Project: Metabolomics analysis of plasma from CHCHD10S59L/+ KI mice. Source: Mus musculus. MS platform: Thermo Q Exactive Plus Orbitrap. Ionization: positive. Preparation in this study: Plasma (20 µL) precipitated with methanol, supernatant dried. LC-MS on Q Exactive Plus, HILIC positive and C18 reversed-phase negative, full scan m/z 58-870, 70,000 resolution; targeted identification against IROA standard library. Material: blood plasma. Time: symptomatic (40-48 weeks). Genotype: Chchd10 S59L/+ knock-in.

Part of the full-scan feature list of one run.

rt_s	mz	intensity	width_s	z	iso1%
57	808.234	5.5e6	4	1	57
57	738.155	3.8e6	4	1	52
58	668.076	5.6e6	4	1	46
66	696.596	4.8e6	3	1	51
66	319.228	3.2e6	4	1	21
66	294.215	2.8e6	4	-	-
66	768.580	3.0e6	4	1	60
67	369.353	9.7e7	5	1	30
67	383.332	2.3e7	6	1	28
67	698.611	5.1e6	3	1	52
67	663.573	3.2e6	3	1	51
67	736.590	2.5e6	3	1	52
67	677.553	2.3e6	3	1	47
67	161.133	2.4e6	7	-	-
68	367.337	1.3e7	5	1	29
68	371.359	4.2e6	5	-	-
68	351.218	4.0e6	5	1	28
68	333.207	3.9e6	5	1	24
68	663.456	2.8e6	3	1	47
68	754.601	2.5e6	4	1	47
68	317.212	2.4e6	5	-	-
68	335.223	2.3e6	8	1	25
68	654.334	3.0e7	3	1	37
68	637.307	1.9e7	3	1	38
69	527.338	2.9e6	3	1	34
69	472.335	4.9e6	3	1	31
70	118.066	3.3e6	5	-	-
70	383.234	2.5e6	2	-	-
70	319.191	3.6e6	4	-	-
70	176.107	3.6e6	3	1	10
70	149.096	1.7e7	3	1	12
70	147.081	1.3e7	3	1	11
70	483.276	7.0e6	4	1	31
70	467.281	4.9e6	3	1	28
70	485.291	3.4e8	3	1	32
70	133.101	4.5e7	3	1	10
70	337.202	4.2e7	3	1	22
70	189.113	2.2e7	3	1	10
70	171.102	1.1e7	6	-	-
70	530.349	1.1e7	3	1	32
70	429.374	9.5e6	4	1	31
70	105.070	5.3e6	7	-	-
71	502.317	1.6e8	3	1	32
71	351.181	6.7e6	3	1	21
71	297.243	6.5e6	3	1	23
71	335.186	6.2e6	4	1	26
71	118.066	3.9e6	1	-	-
71	303.233	3.5e6	3	1	23
71	127.076	2.6e6	3	-	-
71	424.365	2.2e6	2	1	31
71	353.197	3.2e7	3	1	22
71	295.228	2.6e7	3	1	20
71	311.222	8.9e6	3	1	27
71	91.055	5.5e6	3	-	-
71	179.143	3.0e6	3	-	-
71	325.238	2.4e6	3	1	19
71	277.217	2.2e7	3	1	19
71	293.212	2.1e7	3	1	19
71	508.109	1.2e7	3	1	26
71	501.286	9.4e6	5	-	-
71	499.270	4.5e6	4	1	32
71	328.249	2.7e6	3	1	24
72	410.400	5.6e6	3	1	26
72	340.358	3.0e6	2	1	30
72	275.201	3.0e6	4	-	-
72	338.342	1.1e8	3	1	23
72	401.342	3.1e7	3	1	32
72	244.191	9.3e6	3	1	12
72	330.265	4.2e6	3	1	15
72	518.312	3.7e6	4	-	-
72	393.287	6.1e7	3	1	23
72	376.260	5.4e7	3	1	23
72	228.196	1.8e7	3	1	16
72	226.181	1.7e7	3	1	17
72	312.327	1.1e7	3	1	23
72	310.311	7.8e6	3	1	22
72	209.154	6.0e6	3	1	17
72	619.615	5.0e6	2	-	-
72	211.170	2.6e6	3	-	-
72	193.159	2.2e6	4	-	-
72	198.185	5.7e6	4	-	-
72	173.133	3.7e6	3	-	-
72	208.170	3.5e6	3	1	21
72	163.148	3.5e6	4	1	12
72	191.143	3.5e6	3	1	14
73	398.242	2.5e6	2	-	-
73	67.055	5.0e6	1	-	-
73	620.619	2.3e6	3	-	-
73	83.086	2.3e6	1	-	-
73	424.380	2.3e6	3	-	-
73	282.280	1.8e9	3	1	20
73	284.295	1.6e8	3	1	20
73	563.552	4.1e7	2	1	38
73	352.322	3.4e7	3	1	24
73	247.243	1.2e7	3	1	21
73	565.569	6.9e6	2	1	44
73	336.327	6.9e6	3	1	25
73	354.338	5.3e6	3	1	26
73	111.081	4.0e6	6	-	-
73	226.217	4.0e6	3	-	-
73	69.070	2.9e6	5	-	-
73	309.207	2.5e6	5	-	-
73	291.196	2.3e6	4	-	-
73	370.333	2.2e6	5	-	-
73	265.253	4.4e7	3	1	17
73	170.118	4.0e7	3	1	10
73	155.107	3.0e7	3	1	12
73	501.325	2.2e7	3	-	-
73	153.091	1.8e7	3	1	13
73	415.213	7.3e6	2	1	29
73	81.071	5.1e6	2	-	-
73	611.538	4.1e6	2	1	43
73	212.201	3.9e6	3	1	20
73	93.071	3.8e6	4	-	-
73	91.055	3.6e6	3	-	-
73	326.306	2.8e6	3	-	-
73	270.280	2.6e6	2	-	-
73	561.537	2.6e6	3	1	58
73	353.270	2.3e6	3	1	31
74	109.102	4.1e7	3	1	9
74	188.129	3.7e7	3	1	11
74	135.081	1.5e7	3	1	13
74	537.536	1.1e7	3	1	37
74	125.096	1.1e7	3	1	11
74	119.086	5.9e6	4	-	-
74	297.290	3.0e6	3	-	-
74	366.301	2.9e6	3	-	-
74	114.092	2.9e6	3	-	-
74	256.264	5.1e8	3	1	17
74	172.133	8.2e7	3	1	10
74	142.123	1.7e7	3	1	9
74	118.066	1.0e7	3	-	-
74	107.086	7.9e6	4	1	14
74	173.118	7.8e6	3	1	14
74	95.086	6.9e6	4	-	-
74	67.055	6.2e6	2	-	-
74	137.096	4.5e6	3	-	-
74	117.070	3.7e6	3	-	-
74	367.249	3.4e6	3	-	-
74	184.170	3.1e6	4	-	-
74	200.165	2.9e6	3	-	-
74	83.086	2.8e6	1	-	-
74	350.306	2.2e6	5	-	-
74	387.194	1.6e7	3	1	21
74	152.107	5.3e6	3	-	-
74	324.290	5.2e6	3	1	32
74	97.102	3.7e6	2	-	-
74	351.254	2.6e6	3	-	-
74	310.275	2.3e6	4	-	-
74	81.071	6.0e6	1	-	-
74	502.330	5.0e6	2	-	-
74	487.311	2.6e6	3	-	-
75	228.233	2.1e7	3	1	18
75	208.134	6.3e6	3	-	-
75	380.100	3.5e6	3	-	-
75	333.301	3.0e6	4	-	-
75	320.257	2.9e6	3	-	-
75	350.327	2.8e6	3	-	-
75	280.264	2.0e8	5	-	-
75	156.139	1.1e7	3	-	-
75	233.227	9.2e6	3	-	-
75	281.248	5.8e6	3	-	-
75	121.102	3.5e6	10	-	-
75	149.133	3.2e6	10	-	-
75	139.112	2.7e6	6	-	-
75	298.275	1.3e8	3	1	19
75	279.233	7.4e7	3	1	18
75	263.238	2.8e7	5	1	20
75	339.301	1.8e7	3	1	23
75	169.123	4.2e6	3	-	-
75	459.279	4.1e6	3	1	33
75	299.259	3.1e6	3	1	29
75	428.121	3.0e6	4	-	-
75	262.225	2.5e6	3	-	-
75	414.323	2.3e6	3	-	-
75	83.086	2.2e6	2	-	-
76	296.259	8.6e8	3	1	19
76	318.241	1.1e7	3	1	17
76	284.259	6.5e6	4	1	30
76	235.091	4.1e6	3	-	-
76	243.211	3.9e6	3	-	-
76	67.055	3.3e6	2	-	-
76	81.071	4.1e6	2	-	-
76	245.227	8.3e6	5	1	23
76	200.201	6.6e6	3	1	11
76	252.079	4.7e6	3	-	-
76	207.058	4.7e6	3	1	17
76	183.138	3.9e6	3	1	18
76	517.320	3.9e6	3	-	-
76	247.101	3.0e6	3	-	-
76	160.134	2.5e6	4	-	-
76	281.268	3.7e7	6	-	-
76	261.222	1.1e7	4	-	-
76	277.101	1.1e7	3	1	18
76	251.238	7.6e6	4	1	20
76	275.201	4.3e6	4	-	-
76	291.254	2.7e6	3	-	-
76	343.333	2.5e6	3	-	-
77	282.244	8.8e6	3	-	-
77	270.243	2.0e7	3	1	18
